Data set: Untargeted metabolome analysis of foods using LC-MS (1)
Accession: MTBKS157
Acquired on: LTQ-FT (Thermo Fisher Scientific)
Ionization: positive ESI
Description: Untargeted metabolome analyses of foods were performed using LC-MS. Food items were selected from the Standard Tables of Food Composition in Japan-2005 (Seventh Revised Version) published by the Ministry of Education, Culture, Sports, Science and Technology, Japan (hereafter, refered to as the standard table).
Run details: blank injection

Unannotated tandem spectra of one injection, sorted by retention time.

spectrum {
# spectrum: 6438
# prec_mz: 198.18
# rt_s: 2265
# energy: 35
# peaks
81.34(20)
82.83(67)
92.87(25)
97.07(100)
108.77(23)
110.18(27)
110.96(13)
114.13(18)
125.10(26)
128.21(17)
156.31(16)
156.91(22)
180.08(77)
181.10(17)
}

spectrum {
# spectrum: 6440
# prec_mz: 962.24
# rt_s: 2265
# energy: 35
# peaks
626.09(36)
848.22(12)
854.14(40)
867.14(31)
902.92(100)
}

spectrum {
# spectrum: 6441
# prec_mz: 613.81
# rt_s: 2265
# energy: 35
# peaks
331.98(35)
413.42(26)
455.28(27)
486.10(18)
491.84(62)
516.88(24)
540.97(70)
556.09(32)
577.12(71)
578.30(25)
586.56(25)
590.48(100)
}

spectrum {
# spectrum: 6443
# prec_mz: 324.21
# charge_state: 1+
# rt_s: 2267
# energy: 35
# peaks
212.14(2)
268.11(100)
}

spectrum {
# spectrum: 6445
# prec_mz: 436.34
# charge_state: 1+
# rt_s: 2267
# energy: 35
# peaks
310.49(5)
347.77(3)
390.42(7)
391.20(100)
400.05(3)
401.11(6)
409.05(3)
}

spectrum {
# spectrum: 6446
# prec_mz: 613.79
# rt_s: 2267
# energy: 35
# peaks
266.99(43)
455.26(11)
541.68(14)
577.34(15)
595.03(100)
596.40(47)
}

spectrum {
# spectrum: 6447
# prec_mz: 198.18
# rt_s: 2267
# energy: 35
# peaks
68.92(50)
80.89(54)
82.96(89)
93.00(36)
94.96(46)
96.97(100)
99.98(46)
107.03(60)
111.03(72)
114.06(31)
121.04(43)
125.06(51)
128.07(37)
180.12(59)
}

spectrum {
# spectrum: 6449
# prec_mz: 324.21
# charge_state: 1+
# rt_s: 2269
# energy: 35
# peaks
212.03(2)
268.25(100)
}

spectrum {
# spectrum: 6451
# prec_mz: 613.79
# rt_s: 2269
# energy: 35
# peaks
281.95(39)
297.15(47)
330.34(16)
530.06(14)
531.70(20)
567.52(51)
577.20(23)
578.32(23)
604.66(100)
610.91(16)
}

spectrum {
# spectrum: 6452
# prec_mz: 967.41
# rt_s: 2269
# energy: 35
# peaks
612.23(11)
732.17(48)
755.68(74)
938.79(83)
949.87(33)
950.57(24)
959.16(100)
}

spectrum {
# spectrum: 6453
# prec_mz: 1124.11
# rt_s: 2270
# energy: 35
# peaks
412.68(100)
1090.02(31)
}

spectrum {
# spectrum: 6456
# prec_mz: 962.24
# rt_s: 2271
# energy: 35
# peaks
330.38(6)
809.72(7)
914.35(4)
935.29(6)
942.50(100)
944.72(22)
}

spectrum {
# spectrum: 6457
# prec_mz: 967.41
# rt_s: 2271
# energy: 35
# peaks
666.25(100)
694.62(12)
948.28(8)
}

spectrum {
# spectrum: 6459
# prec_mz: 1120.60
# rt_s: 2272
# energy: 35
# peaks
406.66(21)
778.18(13)
790.11(100)
1092.45(92)
}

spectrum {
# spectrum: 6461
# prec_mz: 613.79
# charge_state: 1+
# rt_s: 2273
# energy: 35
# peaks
464.53(48)
508.45(10)
568.95(100)
578.24(20)
605.71(20)
613.89(55)
}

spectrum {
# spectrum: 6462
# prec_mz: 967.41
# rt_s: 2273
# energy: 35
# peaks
711.38(57)
932.20(38)
949.65(100)
}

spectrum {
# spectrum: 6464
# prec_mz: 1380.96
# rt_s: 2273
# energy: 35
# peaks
418.91(100)
956.48(44)
}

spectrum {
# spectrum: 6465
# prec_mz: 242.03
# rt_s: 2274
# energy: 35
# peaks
104.14(5)
127.07(6)
164.18(7)
184.15(8)
198.07(4)
200.92(100)
205.30(6)
210.17(10)
214.49(8)
224.13(20)
}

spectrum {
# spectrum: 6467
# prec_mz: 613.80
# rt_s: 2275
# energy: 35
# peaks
353.80(14)
386.88(25)
554.56(10)
559.45(13)
577.14(50)
595.20(100)
}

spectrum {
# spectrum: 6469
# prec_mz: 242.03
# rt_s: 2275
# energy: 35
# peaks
200.91(100)
222.84(7)
224.14(14)
224.88(15)
}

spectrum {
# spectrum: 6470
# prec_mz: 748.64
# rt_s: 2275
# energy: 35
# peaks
509.81(39)
706.79(49)
708.99(100)
713.53(28)
717.15(9)
748.46(45)
}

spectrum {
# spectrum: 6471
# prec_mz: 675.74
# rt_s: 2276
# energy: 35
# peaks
367.15(15)
481.07(72)
566.06(27)
622.95(31)
657.88(100)
666.23(61)
}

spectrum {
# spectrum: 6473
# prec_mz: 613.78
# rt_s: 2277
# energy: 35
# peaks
555.46(100)
578.05(100)
}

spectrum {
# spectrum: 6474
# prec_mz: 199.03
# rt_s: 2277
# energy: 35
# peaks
68.98(32)
78.84(28)
84.05(13)
93.02(28)
97.54(10)
99.81(40)
107.07(12)
110.46(12)
121.00(33)
121.98(8)
125.06(18)
142.90(21)
157.89(100)
180.19(7)
}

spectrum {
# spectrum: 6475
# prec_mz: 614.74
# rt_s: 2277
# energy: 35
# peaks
341.60(6)
455.06(38)
456.19(12)
516.01(23)
568.63(24)
577.42(8)
579.22(40)
596.96(100)
}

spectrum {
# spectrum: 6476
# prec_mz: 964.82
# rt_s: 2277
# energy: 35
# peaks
278.50(57)
415.23(43)
891.02(86)
950.96(100)
}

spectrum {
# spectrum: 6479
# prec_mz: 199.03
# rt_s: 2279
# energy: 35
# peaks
70.99(13)
83.04(21)
96.86(17)
97.60(12)
99.96(34)
107.02(30)
107.87(15)
108.92(12)
110.26(11)
121.13(13)
138.89(16)
157.91(100)
178.22(10)
180.90(38)
}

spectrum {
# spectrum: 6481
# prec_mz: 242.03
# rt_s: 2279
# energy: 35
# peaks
171.17(4)
200.88(100)
205.11(3)
210.21(8)
219.07(2)
223.98(3)
}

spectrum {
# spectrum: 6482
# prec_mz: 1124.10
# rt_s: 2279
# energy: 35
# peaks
635.86(46)
792.03(100)
1106.66(28)
}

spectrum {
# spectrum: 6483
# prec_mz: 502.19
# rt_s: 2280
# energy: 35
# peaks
362.06(71)
403.90(94)
415.32(33)
416.07(33)
443.66(100)
455.16(43)
455.80(22)
466.37(98)
472.15(27)
493.85(33)
}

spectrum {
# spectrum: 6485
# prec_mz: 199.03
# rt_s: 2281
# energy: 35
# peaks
68.92(14)
78.99(13)
85.02(26)
97.02(55)
98.16(16)
111.02(13)
113.89(14)
120.94(38)
129.13(24)
142.25(17)
157.89(100)
163.10(17)
171.32(34)
180.53(35)
}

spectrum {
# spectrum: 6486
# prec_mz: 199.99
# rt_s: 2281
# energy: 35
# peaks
83.93(6)
98.12(4)
100.87(5)
111.18(9)
155.94(6)
157.20(6)
158.81(100)
164.16(9)
172.18(2)
176.96(4)
184.92(4)
}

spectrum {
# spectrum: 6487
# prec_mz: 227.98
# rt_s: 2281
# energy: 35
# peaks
157.88(2)
167.16(3)
183.90(3)
186.15(4)
186.97(100)
192.16(2)
209.90(12)
}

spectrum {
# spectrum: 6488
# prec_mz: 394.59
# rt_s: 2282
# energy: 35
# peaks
154.68(10)
223.18(23)
280.97(62)
313.08(10)
326.51(10)
335.99(8)
363.56(19)
370.98(100)
374.37(41)
376.29(34)
377.27(42)
}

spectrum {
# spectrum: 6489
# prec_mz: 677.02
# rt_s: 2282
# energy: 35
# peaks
206.14(12)
658.59(100)
}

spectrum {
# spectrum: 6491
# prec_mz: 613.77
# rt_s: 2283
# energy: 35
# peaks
264.13(48)
353.32(35)
557.08(67)
591.27(66)
596.30(100)
}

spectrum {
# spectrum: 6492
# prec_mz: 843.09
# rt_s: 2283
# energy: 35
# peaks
724.93(100)
}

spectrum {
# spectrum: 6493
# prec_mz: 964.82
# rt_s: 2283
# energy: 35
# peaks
900.81(100)
946.95(29)
}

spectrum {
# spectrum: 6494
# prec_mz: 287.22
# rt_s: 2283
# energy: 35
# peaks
114.23(23)
171.17(32)
198.51(100)
210.27(58)
215.98(55)
223.01(39)
225.20(53)
229.12(86)
241.05(46)
242.53(60)
245.92(40)
259.02(27)
269.17(82)
287.18(23)
}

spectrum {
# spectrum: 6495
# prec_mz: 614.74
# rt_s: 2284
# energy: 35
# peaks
177.02(36)
254.12(33)
283.37(39)
323.08(58)
371.04(35)
441.96(55)
500.75(55)
547.53(97)
560.48(82)
571.97(74)
573.72(37)
579.65(78)
595.11(100)
615.09(65)
}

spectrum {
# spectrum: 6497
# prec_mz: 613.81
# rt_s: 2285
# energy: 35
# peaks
397.40(18)
415.34(100)
428.54(28)
483.00(39)
531.61(19)
538.95(19)
576.95(44)
577.55(18)
582.91(20)
584.71(31)
591.45(92)
597.07(18)
}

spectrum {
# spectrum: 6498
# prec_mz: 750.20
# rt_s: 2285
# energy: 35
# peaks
676.05(51)
722.86(100)
727.30(49)
731.63(29)
735.32(88)
}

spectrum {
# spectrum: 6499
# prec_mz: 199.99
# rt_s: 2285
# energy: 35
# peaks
81.97(3)
102.12(3)
108.00(6)
124.21(5)
157.16(4)
158.89(100)
177.06(3)
}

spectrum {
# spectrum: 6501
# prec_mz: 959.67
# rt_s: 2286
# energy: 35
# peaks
940.00(100)
}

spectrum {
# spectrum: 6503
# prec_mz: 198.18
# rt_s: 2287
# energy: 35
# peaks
71.87(24)
82.99(100)
94.89(41)
96.88(91)
106.81(80)
114.20(51)
120.85(75)
123.89(38)
125.11(38)
138.01(42)
139.09(46)
156.64(84)
180.12(75)
181.19(37)
}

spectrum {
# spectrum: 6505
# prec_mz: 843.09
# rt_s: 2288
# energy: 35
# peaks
727.17(49)
760.24(73)
779.71(100)
825.05(58)
}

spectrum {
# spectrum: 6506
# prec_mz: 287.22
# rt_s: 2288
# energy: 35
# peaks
122.92(20)
155.03(21)
173.06(39)
186.81(28)
199.13(40)
209.14(18)
211.06(17)
222.91(10)
224.92(100)
238.14(17)
258.80(26)
268.46(30)
269.10(69)
272.03(39)
}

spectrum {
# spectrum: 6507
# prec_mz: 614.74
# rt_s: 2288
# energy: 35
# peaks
214.19(44)
406.37(42)
488.25(59)
506.13(21)
539.21(17)
545.95(19)
570.98(24)
578.12(15)
594.11(66)
607.70(41)
614.90(100)
}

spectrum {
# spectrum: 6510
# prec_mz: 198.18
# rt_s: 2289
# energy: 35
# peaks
68.98(40)
81.89(24)
82.91(62)
92.94(29)
94.87(37)
97.08(100)
110.93(31)
120.99(29)
125.04(67)
128.02(37)
142.24(38)
156.81(57)
163.21(65)
180.00(35)
}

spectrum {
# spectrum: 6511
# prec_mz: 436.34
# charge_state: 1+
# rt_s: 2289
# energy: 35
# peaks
278.88(4)
351.87(5)
353.01(2)
390.59(36)
391.25(100)
394.75(14)
395.43(3)
403.87(4)
418.64(9)
419.29(7)
427.26(5)
}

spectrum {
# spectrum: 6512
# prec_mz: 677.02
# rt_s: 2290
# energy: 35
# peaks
341.54(34)
538.64(39)
676.64(100)
}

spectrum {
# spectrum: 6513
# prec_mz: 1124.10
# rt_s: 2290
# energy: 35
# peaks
638.93(56)
778.94(40)
790.26(19)
878.29(100)
880.83(75)
972.02(33)
991.82(49)
1050.68(53)
}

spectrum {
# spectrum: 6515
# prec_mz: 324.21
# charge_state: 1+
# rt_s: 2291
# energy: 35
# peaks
212.12(2)
268.17(100)
}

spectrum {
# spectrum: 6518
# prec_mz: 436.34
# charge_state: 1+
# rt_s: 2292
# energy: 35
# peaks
351.84(3)
390.91(100)
419.20(7)
427.15(12)
429.88(3)
}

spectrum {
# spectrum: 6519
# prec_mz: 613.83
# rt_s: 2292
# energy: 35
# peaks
263.23(9)
344.58(7)
476.37(19)
526.99(100)
569.95(20)
594.91(27)
599.87(29)
}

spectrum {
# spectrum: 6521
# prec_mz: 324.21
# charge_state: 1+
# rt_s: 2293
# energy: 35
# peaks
212.14(2)
268.22(100)
}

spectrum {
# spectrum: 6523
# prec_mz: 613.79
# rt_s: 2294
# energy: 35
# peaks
316.80(90)
323.32(100)
467.14(75)
493.57(46)
549.47(65)
566.59(25)
571.95(64)
577.38(93)
595.08(37)
}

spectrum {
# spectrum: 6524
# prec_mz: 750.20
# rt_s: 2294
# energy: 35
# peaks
206.29(34)
425.11(18)
702.73(41)
708.05(16)
733.55(100)
740.59(87)
}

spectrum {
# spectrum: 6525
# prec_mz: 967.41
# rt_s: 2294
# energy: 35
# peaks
846.40(40)
945.28(100)
}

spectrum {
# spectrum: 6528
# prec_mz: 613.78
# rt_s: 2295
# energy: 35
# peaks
466.12(91)
490.80(100)
577.01(50)
578.20(75)
595.19(63)
595.81(73)
}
